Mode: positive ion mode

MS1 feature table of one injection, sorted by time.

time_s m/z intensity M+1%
158 733.846 5.2e3 78
158 592.810 4.8e3 54
158 565.925 4.5e3 -
158 646.769 4.4e3 -
158 502.217 4.3e3 -
158 790.077 4.2e3 125
158 592.940 4.2e3 -
158 754.234 3.5e3 -
158 790.575 3.4e3 -
158 646.487 3.3e3 -
158 754.061 2.8e3 -
158 565.802 2.7e3 56
158 282.903 2.7e3 -
159 593.069 3.8e3 -
159 540.789 3.0e3 50
159 677.781 4.3e3 -
160 593.906 2.0e4 -
160 371.224 1.2e4 19
160 594.307 1.0e4 -
160 742.132 7.2e3 56
160 495.094 6.5e3 48
160 495.258 6.2e3 -
160 362.238 4.4e3 -
160 601.499 3.5e3 -
160 302.926 3.0e3 -
160 360.212 2.9e3 -
160 570.898 2.6e3 -
160 593.706 1.2e4 18
160 594.315 1.1e4 -
160 571.298 5.0e3 -
160 741.876 4.9e3 103
160 594.515 4.5e3 -
160 494.269 3.5e3 -
160 571.503 2.8e3 -
160 571.099 4.2e3 -
160 599.387 3.8e3 43
160 494.024 2.8e3 83
161 377.145 3.1e3 -
161 728.214 2.7e3 -
161 257.975 5.5e3 24
161 605.309 3.2e3 55
161 617.360 1.5e4 27
161 215.125 1.4e4 -
161 272.183 1.0e4 -
161 328.155 4.6e3 43
162 147.091 1.5e4 12
162 830.202 2.6e3 -
162 758.577 1.3e4 66
162 948.705 1.3e4 -
162 948.969 8.7e3 -
162 330.203 5.8e3 -
162 506.624 5.4e3 79
162 793.384 3.0e3 -
162 630.501 3.0e3 -
162 629.901 2.9e3 -
162 830.403 2.8e3 -
162 830.605 2.6e3 -
162 759.378 2.0e4 -
162 948.462 2.0e4 -
162 758.567 1.7e4 -
162 948.214 1.5e4 91
162 948.958 8.8e3 -
162 766.560 8.5e3 -
162 766.361 8.1e3 -
162 766.760 7.9e3 -
162 787.367 7.3e3 53
162 947.963 7.2e3 -
162 787.621 7.0e3 -
162 766.962 4.7e3 -
162 787.111 4.1e3 -
162 766.155 3.9e3 64
162 957.950 3.6e3 -
162 461.015 3.5e3 -
162 957.700 3.2e3 113
162 207.124 3.2e3 -
162 763.371 3.0e3 -
163 949.209 4.3e3 -
163 461.269 3.4e3 -
163 638.976 2.8e3 -
163 346.195 2.6e3 -
163 516.307 8.5e3 57
163 486.584 2.9e3 -
163 486.755 2.9e3 -
164 218.977 4.3e3 -
164 736.158 3.3e3 -
164 491.930 3.2e3 78
164 736.370 2.8e3 -
164 491.939 3.4e3 -
165 478.235 9.6e3 55
165 272.933 8.6e3 -
165 236.070 4.4e3 -
165 637.314 4.1e3 85
165 413.883 4.1e3 59
165 478.485 8.7e3 30
165 431.234 3.3e3 -
165 431.031 2.7e3 -
165 300.199 1.5e4 30
165 538.782 1.0e4 39
165 538.531 8.3e3 84
165 415.253 7.4e3 21
